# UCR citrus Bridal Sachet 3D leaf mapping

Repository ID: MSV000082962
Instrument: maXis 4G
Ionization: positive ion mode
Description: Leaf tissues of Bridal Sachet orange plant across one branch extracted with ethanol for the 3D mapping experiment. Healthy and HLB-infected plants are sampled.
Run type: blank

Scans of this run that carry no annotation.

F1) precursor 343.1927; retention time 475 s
343.1943=1.00
220.9655=0.16
268.9203=0.13
327.1944=0.12
221.1443=0.12
208.0515=0.10
341.2547=0.10
140.0604=0.09
331.0134=0.09
118.0377=0.09
177.0045=0.08
327.0034=0.08
133.0864=0.08
303.8434=0.08

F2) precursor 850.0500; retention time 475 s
846.5278=1.00
808.0048=0.32
809.0038=0.31
847.5387=0.31
845.5248=0.09
846.4738=0.06
563.9633=0.06
144.9859=0.06
205.0202=0.06
694.0004=0.06
359.1926=0.05
340.9210=0.05
339.9408=0.05
128.9501=0.05

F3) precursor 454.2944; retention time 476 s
133.0843=1.00
451.2836=0.69
389.7105=0.55
452.2971=0.54
221.1406=0.45
433.0940=0.43
389.2119=0.35
430.2119=0.35
178.1067=0.33
292.7108=0.31
146.0901=0.30
266.9226=0.29
348.2194=0.29
445.2782=0.29

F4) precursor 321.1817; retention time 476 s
321.1805=1.00
254.8847=0.16
242.8804=0.13
317.9151=0.13
185.0154=0.12
228.9705=0.11
289.0851=0.10
272.8736=0.09
297.0407=0.09
207.0496=0.07
231.0496=0.07
180.0754=0.07
197.7717=0.07
195.8671=0.06

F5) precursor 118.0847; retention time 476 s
118.0836=1.00
76.9288=0.12
112.9782=0.06

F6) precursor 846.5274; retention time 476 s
846.5294=1.00
808.0008=0.84
842.5740=0.34
359.9468=0.13
675.9758=0.11
843.5908=0.10
844.5456=0.09
262.0977=0.08
809.0144=0.08
287.1476=0.08
199.0959=0.08
245.9350=0.07
199.0691=0.07
729.0208=0.07

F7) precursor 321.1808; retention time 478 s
321.1804=1.00
149.0603=0.21
207.0448=0.14
297.9505=0.12
181.0361=0.12
118.9437=0.09
277.0793=0.09
225.0589=0.08
287.0959=0.08
207.0136=0.08
247.0973=0.07
184.0521=0.05

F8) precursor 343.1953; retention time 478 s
343.1928=1.00
133.0858=0.29
313.9740=0.24
161.0627=0.21
266.9441=0.21
321.6842=0.21
245.9750=0.14
89.0582=0.13
100.9900=0.11
304.8839=0.10
314.9384=0.10
249.0993=0.10
271.0482=0.10
283.0580=0.10

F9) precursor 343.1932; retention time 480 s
343.1971=1.00
233.1078=0.13
182.0724=0.13
196.0867=0.13
280.7263=0.11
222.9842=0.11
191.0147=0.10
250.9255=0.10
320.8026=0.10
199.9908=0.09
341.2286=0.09
80.9551=0.09
87.0444=0.09
327.8977=0.09

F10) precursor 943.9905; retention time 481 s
944.0012=1.00
456.7626=0.14
330.9105=0.13
790.9144=0.13
572.7256=0.12
666.3386=0.12
763.6957=0.12
919.5105=0.12
389.9863=0.12
773.1855=0.12
500.0251=0.11
723.3730=0.11
205.1078=0.11
344.0263=0.10

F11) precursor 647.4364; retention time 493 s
647.4439=1.00
277.2129=0.59
133.0858=0.56
131.0679=0.30
89.0570=0.26
209.1145=0.21
542.3737=0.18
177.1080=0.18
233.1863=0.14
207.0666=0.13
397.2415=0.13
535.3322=0.13
134.1067=0.12
309.1814=0.12

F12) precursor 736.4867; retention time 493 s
736.4830=1.00
233.1884=0.16
133.0851=0.12
205.1067=0.07
177.1122=0.07
89.0604=0.06
165.0892=0.06
277.2148=0.04
255.1518=0.04
309.1939=0.04
327.2031=0.03
178.1176=0.03
403.2496=0.03
150.0728=0.03

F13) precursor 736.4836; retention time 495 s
736.4808=1.00
233.1919=0.27
177.1171=0.25
175.0934=0.19
321.2469=0.16
178.1179=0.16
165.0937=0.12
277.2173=0.12
623.3707=0.12
87.0496=0.11
131.0727=0.10
278.2238=0.10
693.4792=0.10
583.8658=0.09

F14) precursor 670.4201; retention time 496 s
670.4211=1.00
597.3309=0.05
246.1040=0.03
199.1006=0.03
232.0824=0.02
419.2223=0.02
259.1104=0.02
366.9109=0.02
478.5748=0.02
576.8420=0.02
243.0712=0.02
414.9309=0.02
668.3664=0.02
355.2261=0.01

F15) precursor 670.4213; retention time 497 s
670.4208=1.00
243.1197=0.04
667.4493=0.04
399.4048=0.04
391.1906=0.03
127.0378=0.03
188.0652=0.03
470.8687=0.03
435.2011=0.02
171.0607=0.02
199.0914=0.02
598.3236=0.02
199.0589=0.02
307.0282=0.02

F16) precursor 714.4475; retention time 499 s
714.4489=1.00
171.0599=0.06
641.3477=0.05
710.5273=0.05
711.4912=0.04
155.0674=0.04
592.6505=0.03
303.1525=0.03
246.1079=0.03
480.2464=0.03
488.9762=0.03
463.2550=0.03
178.1341=0.03
375.1924=0.03

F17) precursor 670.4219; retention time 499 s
670.4224=1.00
199.0934=0.05
171.0604=0.05
259.1089=0.04
435.2058=0.03
597.3267=0.03
650.4617=0.03
667.4681=0.03
217.1048=0.02
242.9968=0.02
475.1866=0.02
270.9584=0.02
420.2283=0.02
463.2596=0.02

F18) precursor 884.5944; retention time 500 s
884.5919=1.00
234.1920=0.17
233.1853=0.08
868.5817=0.08
235.2010=0.07
867.5829=0.07
247.1814=0.07
588.8157=0.07
746.6935=0.06
332.8852=0.06
843.9603=0.06
89.0572=0.06
757.4844=0.06
773.6498=0.06

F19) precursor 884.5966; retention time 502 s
884.5958=1.00
233.1932=0.51
277.2169=0.23
89.0581=0.13
165.0885=0.13
843.9751=0.09
234.1901=0.09
299.0707=0.09
642.0776=0.08
179.1194=0.08
133.0885=0.08
789.9987=0.07
147.0777=0.07
177.1215=0.06

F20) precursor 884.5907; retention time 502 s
884.5945=1.00
89.0578=0.27
133.0821=0.23
277.2167=0.18
233.1893=0.17
843.9904=0.16
234.1908=0.14
259.2064=0.12
176.9441=0.10
131.0695=0.09
508.8424=0.08
739.2346=0.08
879.9369=0.08
779.7675=0.07

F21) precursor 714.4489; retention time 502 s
714.4465=1.00
277.2179=0.06
711.5181=0.05
287.1445=0.04
428.2680=0.04
155.0647=0.03
171.0575=0.03
375.1940=0.03
628.0023=0.02
133.0846=0.02
243.1243=0.02
194.1207=0.02
435.2182=0.02
89.0610=0.02

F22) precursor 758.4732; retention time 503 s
758.4743=1.00
199.0895=0.08
754.5220=0.07
276.1200=0.05
303.1451=0.04
243.9488=0.04
218.0709=0.04
737.4949=0.04
259.1098=0.03
193.0974=0.03
435.2260=0.03
660.8685=0.03
271.1500=0.03
514.9857=0.03

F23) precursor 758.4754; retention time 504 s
758.4744=1.00
754.5303=0.07
523.2766=0.06
755.5298=0.05
359.1964=0.04
233.1848=0.04
202.0895=0.03
221.9929=0.03
277.2126=0.03
274.1389=0.03
609.3510=0.03
644.4126=0.03
464.2684=0.03
87.0434=0.03

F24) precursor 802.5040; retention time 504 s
802.5052=1.00
171.0620=0.08
798.5734=0.08
798.5240=0.07
347.0796=0.05
277.2214=0.04
133.0803=0.04
347.1735=0.04
246.1072=0.04
589.9230=0.04
216.1020=0.04
233.1968=0.04
287.1002=0.04
447.5443=0.04

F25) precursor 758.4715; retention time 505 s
758.4749=1.00
419.2336=0.06
243.1246=0.04
155.0696=0.04
523.2726=0.04
755.5178=0.04
134.0923=0.04
610.7016=0.04
90.0618=0.04
480.8186=0.04
737.3668=0.04
479.2410=0.04
148.9781=0.03
164.0762=0.03

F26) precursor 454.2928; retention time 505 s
451.2858=1.00
445.7693=0.61
133.0891=0.54
254.1428=0.53
277.1525=0.44
389.2138=0.41
388.2393=0.40
431.2448=0.34
296.9743=0.31
165.0908=0.30
386.7267=0.30
433.2813=0.30
119.0858=0.28
321.2355=0.28

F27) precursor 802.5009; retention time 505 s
802.5034=1.00
798.5408=0.22
798.5807=0.12
287.1458=0.11
799.5601=0.08
463.2632=0.08
419.1960=0.07
714.6647=0.07
155.0735=0.07
388.9437=0.06
121.0612=0.06
183.1051=0.05
184.1108=0.05
645.2756=0.05

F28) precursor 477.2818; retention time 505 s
477.2770=1.00
133.0858=0.08
467.7958=0.07
221.1411=0.06
467.2954=0.06
232.1340=0.05
144.0767=0.04
412.2375=0.04
153.0070=0.04
379.4537=0.04
276.0717=0.04
433.4829=0.04
207.1366=0.04
210.1250=0.04

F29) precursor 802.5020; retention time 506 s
802.5037=1.00
199.0928=0.10
523.2681=0.09
799.5689=0.08
729.3984=0.08
798.5172=0.08
133.0849=0.06
798.5626=0.06
344.8632=0.06
595.3252=0.06
781.5152=0.05
372.8860=0.05
262.1046=0.05
602.0825=0.05

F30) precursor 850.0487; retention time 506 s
846.5267=1.00
808.0053=0.89
847.5267=0.39
845.5217=0.36
808.9979=0.20
850.0435=0.19
675.9763=0.17
848.5244=0.17
479.2541=0.12
271.1495=0.10
183.9503=0.09
212.9140=0.09
243.1249=0.08
282.8632=0.08

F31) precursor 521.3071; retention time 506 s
521.3053=1.00
89.0559=0.18
277.2164=0.18
498.4919=0.17
507.4866=0.15
518.9857=0.12
186.9299=0.11
376.8785=0.11
418.8034=0.10
334.9557=0.10
511.3011=0.10
194.9341=0.08
368.7523=0.08
191.1024=0.07

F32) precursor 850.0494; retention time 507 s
807.9954=1.00
846.5276=0.83
847.5317=0.40
845.5204=0.22
809.0139=0.15
848.5310=0.13
847.4441=0.10
450.9318=0.09
194.0001=0.08
132.9872=0.08
620.2504=0.08
675.9938=0.08
807.9068=0.07
131.0750=0.06

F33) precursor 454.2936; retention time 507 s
451.2922=1.00
133.0853=0.50
277.2118=0.47
405.8837=0.37
427.2967=0.35
454.2971=0.35
146.0943=0.34
163.0249=0.29
89.0581=0.26
188.1068=0.25
165.0814=0.24
155.0659=0.22
445.2825=0.22
311.9131=0.19

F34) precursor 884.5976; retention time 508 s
884.5920=1.00
867.5558=0.21
868.5887=0.14
233.1909=0.14
149.0959=0.08
121.0762=0.08
360.8838=0.07
578.6718=0.07
828.4235=0.07
277.2062=0.07
708.1814=0.05
843.9848=0.05
89.0593=0.05
556.6910=0.05

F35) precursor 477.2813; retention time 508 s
477.2776=1.00
467.2933=0.21
165.0907=0.13
121.0655=0.12
445.2734=0.12
254.1428=0.12
282.1960=0.11
475.7769=0.10
246.1094=0.10
282.6898=0.10
289.1870=0.10
208.1390=0.10
364.8358=0.09
414.9734=0.09

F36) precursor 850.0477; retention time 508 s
846.5315=1.00
808.0032=0.75
847.5226=0.46
850.0402=0.25
808.9825=0.22
845.5493=0.19
810.0172=0.12
846.4197=0.12
246.1163=0.10
768.9575=0.09
714.8381=0.08
759.0220=0.08
543.9585=0.08
140.0537=0.08

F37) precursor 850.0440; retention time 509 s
807.9986=1.00
846.5275=0.69
850.0521=0.22
809.0040=0.12
847.5438=0.12
675.9865=0.09
845.5273=0.08
765.9775=0.07
214.1061=0.06
848.5394=0.06
520.2675=0.06
774.4189=0.06
271.1554=0.06
234.9585=0.05

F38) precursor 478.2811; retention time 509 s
478.2841=1.00
467.2917=0.29
133.0881=0.17
475.7753=0.17
121.0638=0.17
476.2694=0.15
232.1302=0.15
407.2107=0.14
107.0717=0.13
147.0606=0.13
309.2068=0.13
243.1418=0.12
321.2364=0.11
177.1172=0.11

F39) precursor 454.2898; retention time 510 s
445.2740=1.00
389.2141=0.94
451.2982=0.75
277.2148=0.70
233.1904=0.67
445.7733=0.63
407.0705=0.60
240.1127=0.54
378.8747=0.54
386.7387=0.52
209.1126=0.51
452.2928=0.46
211.1208=0.45
282.1882=0.43

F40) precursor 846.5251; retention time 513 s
846.5278=1.00
807.9995=0.59
809.0026=0.19
245.9335=0.13
243.9404=0.11
419.2357=0.09
843.5543=0.09
319.9288=0.09
842.6353=0.08
143.0694=0.07
653.9106=0.07
431.9325=0.07
680.2613=0.06
807.9333=0.06

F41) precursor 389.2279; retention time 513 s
389.2299=1.00
387.2179=0.42
387.7256=0.13
251.0804=0.07
121.0959=0.07
121.0677=0.06
246.9521=0.06
268.9791=0.05
355.9375=0.05
241.0817=0.05
312.8676=0.04
200.0973=0.04
177.1859=0.04
354.4098=0.04

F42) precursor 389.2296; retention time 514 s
389.2296=1.00
387.7220=0.54
387.2167=0.38
371.2360=0.14
372.2312=0.11
177.1108=0.10
249.1112=0.09
204.9357=0.09
353.2118=0.08
89.0539=0.08
233.1770=0.08
351.8840=0.07
292.9861=0.07
277.1500=0.06

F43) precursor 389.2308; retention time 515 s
389.2320=1.00
387.2177=0.54
371.2122=0.23
135.0467=0.20
367.0842=0.18
371.2380=0.15
387.7211=0.15
152.0582=0.15
371.9603=0.15
89.0613=0.14
163.0276=0.13
312.8379=0.13
166.9035=0.12
339.1621=0.12

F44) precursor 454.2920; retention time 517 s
445.2751=1.00
451.2938=0.73
452.2998=0.63
133.0849=0.60
89.0591=0.57
429.1122=0.49
251.0768=0.47
233.1799=0.44
233.1979=0.42
188.1006=0.39
199.1318=0.37
207.1413=0.36
365.4359=0.35
389.2160=0.31

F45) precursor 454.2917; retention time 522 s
389.7149=1.00
451.2269=0.90
233.1919=0.79
164.1098=0.77
389.2123=0.77
335.9410=0.69
242.8625=0.67
102.0625=0.65
219.1072=0.65
287.1586=0.62
298.1118=0.58
432.2043=0.58
207.0589=0.56
353.2129=0.56

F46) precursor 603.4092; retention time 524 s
233.1901=1.00
603.4156=0.81
89.0592=0.70
133.0864=0.57
277.2131=0.32
491.2888=0.26
131.0597=0.16
513.1384=0.13
219.1098=0.12
515.3568=0.12
539.7047=0.12
438.8256=0.12
484.9931=0.12
255.1572=0.11

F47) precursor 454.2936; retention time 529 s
389.7141=1.00
124.0799=0.77
89.0605=0.76
451.2675=0.69
177.1119=0.68
305.1963=0.50
326.6995=0.50
159.0823=0.48
367.1922=0.48
389.2156=0.48
445.7733=0.47
199.1215=0.45
452.2889=0.45
166.0867=0.44

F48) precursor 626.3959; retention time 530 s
626.3931=1.00
243.1242=0.05
171.0626=0.04
623.4493=0.04
624.4463=0.04
188.0632=0.03
246.1044=0.03
621.8709=0.03
553.2881=0.03
233.0920=0.02
348.1786=0.02
113.1325=0.02
254.1454=0.02
555.0464=0.02

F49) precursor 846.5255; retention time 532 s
846.5228=1.00
808.0005=0.86
842.5775=0.19
171.0589=0.14
266.9324=0.12
127.0374=0.11
809.0419=0.10
215.0877=0.09
257.9605=0.09
366.7602=0.09
655.9982=0.08
842.8248=0.08
806.2474=0.08
162.9959=0.08

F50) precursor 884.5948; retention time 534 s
884.5936=1.00
843.9716=0.08
867.5667=0.07
226.9566=0.07
234.1928=0.06
277.2158=0.06
546.7406=0.05
868.5875=0.05
89.0467=0.04
751.7781=0.04
819.9195=0.04
435.0868=0.04
537.7585=0.04
552.3160=0.04

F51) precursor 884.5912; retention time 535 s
884.5898=1.00
121.0629=0.15
867.5681=0.13
119.0473=0.12
233.1953=0.11
843.9783=0.10
133.0889=0.10
89.0574=0.09
597.1412=0.07
709.6965=0.07
259.1136=0.06
519.9208=0.06
239.1844=0.06
119.0822=0.05

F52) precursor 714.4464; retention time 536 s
714.4468=1.00
199.0918=0.05
641.3439=0.04
711.4789=0.04
463.2540=0.04
711.5137=0.04
421.2485=0.03
712.4951=0.03
375.2250=0.03
103.0551=0.02
331.1685=0.02
246.0965=0.02
464.2495=0.02
710.5071=0.02

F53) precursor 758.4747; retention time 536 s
758.4742=1.00
243.1140=0.07
523.2740=0.07
246.1099=0.04
737.9238=0.04
171.0653=0.03
524.2913=0.03
549.7621=0.03
755.5311=0.03
234.2024=0.03
188.0643=0.03
238.9055=0.03
276.1220=0.03
754.5565=0.03

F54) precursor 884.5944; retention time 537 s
884.5958=1.00
843.9937=0.26
233.1929=0.22
133.0849=0.20
89.0577=0.14
131.0695=0.11
867.6000=0.10
731.9170=0.09
121.0640=0.08
178.1355=0.08
115.0767=0.08
147.0771=0.08
328.2032=0.08
128.9561=0.07

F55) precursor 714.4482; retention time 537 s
714.4498=1.00
711.4393=0.05
711.4877=0.04
712.5142=0.03
171.0614=0.03
257.1418=0.03
463.2434=0.03
479.2495=0.02
271.1545=0.02
303.1436=0.02
464.2566=0.02
710.4982=0.02
245.9427=0.02
347.1555=0.02

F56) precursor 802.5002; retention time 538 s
802.5032=1.00
798.5289=0.16
271.1556=0.11
171.0624=0.10
781.5419=0.08
184.0684=0.05
287.1570=0.04
227.1109=0.04
597.3146=0.04
375.1967=0.04
799.3844=0.04
542.3669=0.04
246.0873=0.04
199.0966=0.03

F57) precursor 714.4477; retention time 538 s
714.4482=1.00
711.4996=0.05
710.4906=0.04
243.1201=0.03
171.0592=0.03
199.0896=0.03
642.3533=0.02
711.4450=0.02
463.2504=0.02
708.4846=0.02
276.1131=0.02
648.7580=0.02
301.1659=0.02
246.9276=0.02

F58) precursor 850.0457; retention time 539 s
846.5326=1.00
808.0007=0.79
847.5272=0.30
850.0475=0.24
808.9995=0.24
845.5427=0.22
543.9534=0.17
847.5696=0.15
846.4390=0.11
299.9233=0.10
802.4788=0.09
357.9442=0.09
401.9697=0.09
243.9413=0.09

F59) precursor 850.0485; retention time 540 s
808.0012=1.00
846.5321=1.00
847.5197=0.38
845.5229=0.30
850.0479=0.12
809.0084=0.11
848.5480=0.10
626.8090=0.08
687.4987=0.08
446.8639=0.07
296.8811=0.07
288.1377=0.07
564.8593=0.07
566.4136=0.07

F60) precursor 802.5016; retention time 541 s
802.5032=1.00
798.5443=0.23
303.1417=0.08
375.1998=0.07
799.5518=0.06
271.1501=0.05
172.0704=0.05
117.0855=0.05
287.1459=0.05
167.0217=0.05
781.5388=0.04
243.1179=0.04
727.4056=0.04
127.0425=0.04
